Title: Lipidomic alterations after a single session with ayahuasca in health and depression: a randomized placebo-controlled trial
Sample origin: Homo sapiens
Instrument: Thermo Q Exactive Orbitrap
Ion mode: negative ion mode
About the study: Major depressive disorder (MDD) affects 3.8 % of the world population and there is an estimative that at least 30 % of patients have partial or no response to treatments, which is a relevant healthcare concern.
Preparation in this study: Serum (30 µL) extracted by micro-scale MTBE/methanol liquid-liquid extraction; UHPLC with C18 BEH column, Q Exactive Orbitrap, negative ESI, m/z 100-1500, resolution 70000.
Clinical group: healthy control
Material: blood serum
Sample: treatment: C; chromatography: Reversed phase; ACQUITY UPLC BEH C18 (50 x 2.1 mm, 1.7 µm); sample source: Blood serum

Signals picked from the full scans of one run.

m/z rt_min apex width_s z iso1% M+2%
215.1288 0.77 2.2e5 5 - - -
259.1188 0.77 2.0e5 5 - - -
227.0924 0.77 2.0e5 5 - - -
281.9734 0.77 1.9e5 7 - - -
273.0982 0.77 1.9e5 5 - - -
229.0716 0.77 1.8e5 4 - - -
189.0768 0.77 1.7e5 7 - - -
213.0225 0.77 1.7e5 4 - - -
235.0610 0.77 1.7e5 4 - - -
287.1139 0.77 1.6e5 6 - - -
159.0298 0.77 1.6e5 6 - - -
227.1289 0.77 1.5e5 12 - - -
208.8455 0.77 1.4e5 3 - - -
313.1294 0.77 1.3e5 7 - - -
434.7492 0.77 1.3e5 4 - - -
170.9112 0.77 1.3e5 3 - - -
177.0403 0.77 1.2e5 4 - - -
317.1240 0.77 1.0e5 5 - - -
107.0497 0.77 9.7e4 3 - - -
143.0349 0.77 9.2e4 6 - - -
329.1242 0.77 8.9e4 3 - - -
213.1132 0.77 8.5e4 9 - - -
176.9007 0.78 4.6e5 6 - - -
268.8011 0.78 4.5e5 4 - - -
188.0353 0.78 4.2e5 6 - - -
294.8149 0.78 3.8e5 5 - - -
351.1215 0.78 3.3e5 4 - - -
182.0320 0.78 3.2e5 5 - - -
425.0533 0.78 3.2e5 7 1 31 61
231.0873 0.78 2.5e5 6 - - -
239.0921 0.78 2.4e5 4 - - -
352.7735 0.78 2.2e5 5 - - -
289.1294 0.78 2.0e5 6 - - -
481.1845 0.78 1.8e5 4 - - -
356.0102 0.78 1.8e5 7 - - -
259.0822 0.78 1.7e5 5 - - -
219.0875 0.78 1.6e5 4 - - -
350.7763 0.78 1.5e5 4 - - -
243.1599 0.78 1.5e5 8 - - -
552.6632 0.78 1.3e5 4 - - -
470.6878 0.78 1.3e5 5 - - -
245.0665 0.78 1.3e5 7 - - -
296.8119 0.78 1.2e5 4 - - -
220.9414 0.78 1.2e5 3 - - -
233.1031 0.78 1.2e5 4 - - -
412.7292 0.78 1.2e5 4 - - -
229.1445 0.78 1.2e5 9 - - -
303.1450 0.78 1.2e5 7 - - -
213.0768 0.78 1.2e5 4 - - -
261.0980 0.78 1.1e5 7 - - -
231.1237 0.78 1.1e5 8 - - -
357.0077 0.78 1.0e5 6 - - -
490.9578 0.78 9.6e4 5 - - -
354.7705 0.78 9.5e4 5 - - -
408.7351 0.78 9.3e4 4 - - -
285.2073 0.78 9.2e4 16 - - -
183.0664 0.78 8.7e4 7 - - -
261.1344 0.78 8.2e4 11 - - -
171.0663 0.80 3.3e5 4 - - -
270.7980 0.80 3.3e5 4 - - -
181.0506 0.80 3.3e5 4 - - -
266.8039 0.80 3.3e5 4 - - -
256.9196 0.80 3.1e5 4 - - -
201.0769 0.80 3.1e5 6 - - -
215.0924 0.80 2.7e5 8 - - -
445.2082 0.80 2.6e5 5 - - -
397.2054 0.80 2.2e5 4 - - -
575.2705 0.80 2.0e5 4 - - -
468.6909 0.80 1.8e5 4 - - -
273.1345 0.80 1.8e5 8 - - -
326.7596 0.80 1.6e5 3 - - -
229.1082 0.80 1.6e5 6 - - -
301.1293 0.80 1.5e5 7 - - -
141.0609 0.80 1.4e5 15 - - -
137.0245 0.80 1.3e5 12 - - -
413.2000 0.80 1.3e5 3 - - -
410.7321 0.80 1.2e5 4 - - -
241.1445 0.80 1.2e5 28 - - -
167.0714 0.80 9.5e4 11 - - -
443.1922 0.80 9.2e4 4 - - -
179.0713 0.80 8.6e4 5 - - -
237.0767 0.80 8.6e4 4 - - -
257.1759 0.80 8.4e4 3 - - -
348.8754 0.81 3.7e5 3 - - -
258.9037 0.81 1.9e5 3 - - -
198.9755 0.81 1.5e5 5 - - -
228.2049 0.81 1.0e5 27 - - -
328.9588 0.82 5.1e5 4 - - -
282.9481 0.82 2.9e5 6 - - -
330.9558 0.82 2.8e5 4 - - -
186.1135 0.82 2.4e5 6 - - -
203.0925 0.82 1.9e5 7 - - -
372.8863 0.82 1.6e5 3 - - -
230.9165 0.82 1.4e5 9 - - -
312.9197 0.82 1.0e5 5 - - -
117.0558 0.83 3.5e5 7 - - -
131.0713 0.83 3.2e5 7 - - -
267.1238 0.83 2.5e5 6 - - -
140.9128 0.83 2.0e5 6 - - -
251.9986 0.83 1.4e5 3 - - -
142.9097 0.83 1.2e5 7 - - -
362.9816 0.83 1.2e5 5 - - -
141.0920 0.83 1.2e5 29 - - -
225.1133 0.83 9.9e4 9 - - -
148.9700 0.84 1.9e5 6 - - -
125.9001 0.84 1.4e5 7 - - -
183.0047 0.84 8.0e4 6 - - -
209.9690 0.86 2.9e5 6 - - -
159.1026 0.86 2.4e5 6 - - -
103.0401 0.86 2.3e5 8 - - -
149.0607 0.86 2.0e5 7 - - -
250.0308 0.86 1.4e5 4 - - -
145.0869 0.86 1.3e5 13 - - -
440.9490 0.86 1.1e5 22 - - -
188.8975 0.86 1.0e5 6 - - -
230.0281 0.86 1.0e5 4 - - -
154.9505 0.86 9.3e4 5 - - -
364.9510 0.86 8.7e4 17 - - -
274.1044 0.86 7.9e4 4 - - -
185.0430 0.87 1.2e5 6 - - -
297.0079 0.87 1.2e5 34 - - -
125.0431 0.87 1.1e5 43 - - -
345.0153 0.87 1.0e5 21 - - -
327.0005 0.87 1.0e5 6 - - -
300.9120 0.87 9.2e4 4 - - -
311.1403 0.88 2.4e5 7 - - -
418.9671 0.88 2.0e5 28 - - -
173.1181 0.88 1.8e5 9 - - -
463.0125 0.88 1.1e5 27 - - -
311.2228 0.88 1.1e5 12 - - -
228.1604 0.88 9.2e4 6 - - -
176.9837 0.88 8.0e4 31 - - -
241.0566 0.88 7.9e4 4 - - -
262.9896 0.89 3.6e5 7 - - -
144.0278 0.89 1.8e5 5 - - -
148.9799 0.89 1.7e5 4 - - -
163.0764 0.89 1.6e5 6 - - -
247.0135 0.89 1.2e5 6 - - -
335.0336 0.89 1.1e5 4 - - -
157.0116 0.89 9.8e4 4 - - -
140.9725 0.90 2.2e5 8 - - -
340.9668 0.90 1.6e5 5 - - -
253.0305 0.90 1.5e5 5 - - -
469.0291 0.90 1.4e5 9 - - -
148.9911 0.90 1.3e5 7 - - -
178.0955 0.90 1.2e5 7 - - -
345.1555 0.90 8.1e4 56 - - -
141.0111 0.92 4.5e5 15 1 12 -
141.0122 0.92 3.7e5 9 - - -
151.0261 0.92 3.4e5 4 - - -
309.1708 0.92 2.2e5 5 - - -
291.0076 0.92 1.9e5 21 - - -
165.0920 0.92 1.4e5 4 - - -
457.1819 0.92 1.0e5 4 - - -
447.1342 0.92 9.9e4 4 - - -
329.2331 0.92 9.6e4 6 - - -
351.1341 0.92 9.0e4 4 - - -
329.0167 0.92 8.8e4 4 - - -
221.1546 0.93 3.4e5 5 - - -
449.1497 0.93 2.8e5 4 - - -
195.1389 0.93 2.7e5 7 - - -
220.1465 0.93 1.8e5 5 - - -
187.1339 0.93 1.5e5 7 - - -
498.9303 0.93 9.3e4 4 - - -
253.1445 0.93 8.7e4 33 - - -
215.1651 0.93 8.5e4 7 - - -
221.0121 0.93 7.9e4 4 - - -
201.1496 0.93 7.9e4 7 - - -
277.1444 0.93 7.7e4 6 - - -
224.0233 0.94 2.4e5 21 - - -
473.2390 0.94 2.3e5 4 - - -
141.0620 0.94 2.3e5 17 - - -
263.0179 0.94 1.9e5 6 - - -
448.3066 0.94 1.6e5 4 - - -
219.0340 0.94 1.4e5 6 - - -
241.1809 0.94 1.1e5 24 - - -
403.0830 0.94 1.0e5 4 - - -
313.2384 0.94 9.4e4 4 - - -
249.1496 0.94 7.8e4 31 - - -
352.9288 0.94 7.7e4 64 - - -
243.0621 0.95 3.0e5 4 - - -
199.0380 0.95 2.9e5 6 - - -
358.9453 0.95 2.5e5 29 - - -
225.0617 0.95 2.2e5 4 - - -
127.9965 0.95 1.0e5 28 - - -
260.9804 0.95 9.2e4 5 - - -
153.0169 0.95 9.0e4 4 - - -
156.9515 0.95 8.8e4 65 - - -
374.9487 0.95 7.9e4 16 - - -
414.8870 0.97 4.4e5 35 1 24 -
149.0454 0.97 3.7e5 4 - - -
321.0803 0.97 3.5e5 5 - - -
277.1810 0.97 3.0e5 6 - - -
279.0390 0.97 2.6e5 5 - - -
474.8538 0.97 2.1e5 63 - - -
163.0612 0.97 2.0e5 6 - - -
169.1234 0.97 1.8e5 6 - - -
306.0579 0.97 1.8e5 4 - - -
375.8940 0.97 1.7e5 62 - - -
261.0592 0.97 1.5e5 4 - - -
195.0874 0.97 1.5e5 5 - - -
125.0244 0.97 1.4e5 6 - - -
298.9896 0.97 1.2e5 4 - - -
246.9941 0.97 1.1e5 44 - - -
467.3118 0.97 1.0e5 7 - - -
275.9714 0.97 8.3e4 19 - - -
281.0364 0.97 8.0e4 3 - - -
727.3180 0.98 9.2e4 3 - - -
391.2857 0.98 8.4e4 4 - - -
274.9718 0.99 4.3e5 64 - - -
666.0597 0.99 3.3e5 7 1 54 -
496.8899 0.99 1.7e5 18 - - -
597.2551 0.99 1.7e5 5 - - -
332.8839 0.99 1.5e5 60 - - -
254.9066 0.99 1.2e5 39 - - -
563.2704 0.99 1.2e5 4 - - -
333.1554 0.99 1.0e5 16 - - -
452.0722 0.99 8.2e4 12 - - -
167.0713 0.99 7.9e4 16 - - -
467.1920 1.00 4.6e5 5 1 25 -
217.0482 1.00 3.8e5 7 - - -
135.0314 1.00 2.7e5 6 - - -
407.1711 1.00 2.2e5 5 - - -
213.0256 1.00 2.2e5 52 - - -
478.9339 1.00 2.0e5 24 - - -
433.2079 1.00 1.7e5 7 - - -
125.9002 1.00 1.5e5 15 - - -
500.9160 1.00 1.0e5 24 - - -
509.2388 1.00 9.5e4 4 - - -
379.1562 1.00 9.4e4 5 - - -
398.9273 1.00 8.1e4 13 - - -
244.0670 1.00 8.0e4 6 - - -
115.9207 1.02 1.7e5 57 - - -
219.0455 1.02 1.4e5 6 - - -
257.0519 1.02 9.3e4 15 - - -
141.0215 1.03 4.0e5 32 - - -
136.0166 1.03 3.7e5 5 - - -
309.1743 1.03 1.7e5 4 - - -
174.0019 1.03 1.2e5 8 - - -
283.1187 1.03 1.1e5 7 - - -
214.8327 1.03 9.2e4 22 - - -
141.0283 1.03 9.1e4 21 - - -
818.5861 1.03 8.3e4 35 - - -
517.2052 1.04 2.1e5 5 - - -
373.0108 1.04 1.5e5 5 - - -
319.0338 1.04 1.2e5 32 - - -
475.8538 1.04 8.9e4 6 - - -
283.0286 1.04 8.4e4 15 - - -
199.0528 1.04 8.0e4 39 - - -
357.1919 1.04 7.9e4 25 - - -
156.9441 1.05 4.0e5 234 - - -
357.1557 1.05 2.6e5 6 - - -
262.0697 1.05 1.7e5 7 - - -
511.3501 1.05 1.2e5 4 - - -
135.0452 1.06 3.6e5 6 - - -
514.3246 1.06 3.2e5 4 1 30 -
380.0326 1.06 2.7e5 29 - - -
333.1109 1.06 2.4e5 4 - - -
487.3056 1.06 2.1e5 5 - - -
415.1971 1.06 9.8e4 6 - - -
118.0412 1.06 8.2e4 46 - - -
494.8280 1.06 8.1e4 21 - - -
442.2656 1.06 8.0e4 7 - - -
516.8094 1.06 7.8e4 19 - - -
141.0114 1.08 3.8e5 13 - - -
146.0247 1.08 3.5e5 7 - - -
144.0453 1.08 2.6e5 8 - - -
240.9453 1.08 1.4e5 59 - - -
316.9244 1.08 1.4e5 65 - - -
234.9758 1.08 1.2e5 63 - - -
534.8203 1.08 1.1e5 33 - - -
218.9634 1.08 9.7e4 63 - - -
237.1495 1.08 9.1e4 4 - - -
463.1974 1.08 9.0e4 4 - - -
139.0231 1.08 9.0e4 38 - - -
378.0587 1.08 9.0e4 17 - - -
300.0096 1.08 8.0e4 28 - - -
375.1662 1.08 7.9e4 38 - - -
453.1687 1.09 4.0e5 10 1 29 36
112.0517 1.09 3.3e5 4 - - -
480.1874 1.09 2.7e5 5 1 24 -
396.1459 1.09 1.7e5 6 - - -
223.0283 1.09 1.2e5 4 - - -
421.2239 1.09 1.1e5 4 - - -
353.2001 1.09 1.0e5 7 - - -
237.9498 1.09 1.0e5 24 - - -
146.9718 1.09 1.0e5 6 - - -
654.8080 1.09 9.6e4 29 - - -
293.9455 1.09 9.3e4 30 - - -
285.0857 1.10 3.8e5 7 - - -
393.1716 1.10 2.6e5 7 - - -
225.0619 1.10 1.2e5 5 - - -
165.0408 1.11 3.5e5 5 - - -
769.3367 1.11 3.4e5 4 1 48 31
149.0607 1.11 1.5e5 9 - - -
875.3832 1.11 9.4e4 5 - - -
796.3556 1.13 4.6e5 5 1 45 -
158.0610 1.13 1.9e5 4 - - -
147.0450 1.13 1.3e5 7 - - -
294.0936 1.13 1.1e5 9 - - -
313.1194 1.13 9.2e4 4 - - -
136.9360 1.13 7.7e4 21 - - -
307.9931 1.14 2.1e5 56 - - -
128.0717 1.14 8.3e4 4 - - -
150.0018 1.15 4.9e5 7 - - -
246.0747 1.15 3.0e5 9 - - -
391.2854 1.15 9.8e4 5 - - -
327.0006 1.15 8.5e4 36 - - -
198.0747 1.16 4.2e5 8 - - -
170.0434 1.16 3.1e5 6 - - -
128.0354 1.16 1.2e5 14 - - -
295.2279 1.16 1.2e5 11 - - -
215.0650 1.16 1.1e5 9 - - -
125.9000 1.16 9.6e4 4 - - -
263.0125 1.16 9.6e4 21 - - -
226.0752 1.16 9.5e4 7 - - -
365.8886 1.16 7.9e4 23 - - -
227.0649 1.18 3.9e5 11 - - -
435.8609 1.18 1.3e5 32 - - -
271.2281 1.18 1.2e5 12 - - -
519.2233 1.18 9.4e4 5 - - -
114.0561 1.19 4.6e5 6 - - -
196.0590 1.19 2.5e5 5 - - -
131.0826 1.19 8.2e4 9 - - -
230.0394 1.20 4.7e5 10 - - -
141.0115 1.20 3.7e5 23 - - -
278.0006 1.20 3.2e5 62 - - -
189.0129 1.20 2.0e5 12 - - -
127.0513 1.20 1.9e5 9 - - -
407.1873 1.20 1.8e5 7 - - -
355.9778 1.21 4.1e5 51 - - -
203.0202 1.21 2.0e5 10 - - -
140.9727 1.21 1.8e5 7 - - -
835.3914 1.21 1.4e5 5 1 62 -
197.1546 1.21 1.3e5 6 - - -
205.0175 1.21 1.1e5 10 - - -
410.1618 1.22 2.3e5 7 - - -
104.0354 1.22 9.0e4 10 - - -
141.0122 1.24 3.2e5 7 - - -
477.2492 1.24 2.0e5 4 - - -
125.8997 1.24 1.6e5 11 - - -
186.0383 1.25 9.6e4 14 - - -
436.8579 1.25 7.9e4 5 - - -
695.2994 1.26 2.3e5 5 1 53 -
140.9736 1.26 1.4e5 7 - - -
300.9121 1.26 1.1e5 27 - - -
722.3187 1.27 4.3e5 6 1 42 15
146.9719 1.27 1.1e5 8 - - -
256.9194 1.27 9.8e4 44 - - -
334.9928 1.29 9.5e4 62 - - -
356.9762 1.30 1.1e5 61 - - -
314.8732 1.30 8.6e4 62 - - -
755.0723 1.31 2.2e5 5 1 58 -
736.1380 1.32 3.0e5 5 1 52 -
223.1705 1.32 1.4e5 5 - - -
118.0510 1.34 1.2e5 18 - - -
223.0278 1.35 2.1e5 5 - - -
144.0277 1.35 1.8e5 21 - - -
203.0284 1.36 1.4e5 21 - - -
336.8937 1.36 8.2e4 30 - - -
408.8790 1.37 1.3e5 19 - - -
240.0589 1.37 9.9e4 6 - - -
421.2034 1.37 9.5e4 8 - - -
330.9017 1.39 1.9e5 20 - - -
430.8608 1.39 1.3e5 17 - - -
424.1776 1.39 1.3e5 8 - - -
402.9999 1.39 1.2e5 15 - - -
761.3547 1.39 1.1e5 7 1 52 -
158.9889 1.40 3.7e5 13 - - -
142.9751 1.40 1.7e5 11 - - -
146.9727 1.40 1.2e5 7 - - -
625.1637 1.41 1.6e5 5 - - -
352.9381 1.41 1.2e5 11 - - -
320.9970 1.42 3.0e5 14 - - -
412.9048 1.42 1.8e5 15 - - -
270.9351 1.42 1.6e5 21 - - -
200.1737 1.42 1.4e5 9 - - -
162.9398 1.42 1.1e5 10 - - -
494.9077 1.42 9.3e4 9 - - -
374.9199 1.42 8.1e4 29 - - -
157.9941 1.43 2.1e5 18 - - -
238.9940 1.43 1.6e5 15 - - -
146.9612 1.43 1.1e5 16 - - -
533.2757 1.45 2.9e5 4 1 35 -
125.9002 1.45 1.1e5 20 - - -
136.9359 1.45 8.3e4 26 - - -
227.1289 1.45 7.9e4 51 - - -
689.1768 1.46 3.1e5 4 1 27 -
141.0613 1.46 1.8e5 33 - - -
141.0116 1.47 3.6e5 12 - - -
146.9597 1.48 1.3e5 49 - - -
354.2648 1.48 1.3e5 4 - - -
131.0614 1.48 8.3e4 28 - - -
753.1889 1.50 2.0e5 5 - - -
1077.5211 1.50 9.5e4 6 - - -
436.8581 1.51 9.1e4 29 - - -
817.2014 1.52 1.6e5 5 - - -
434.8863 1.52 1.0e5 18 - - -
175.0975 1.52 8.1e4 45 - - -
355.1675 1.53 1.7e5 5 - - -
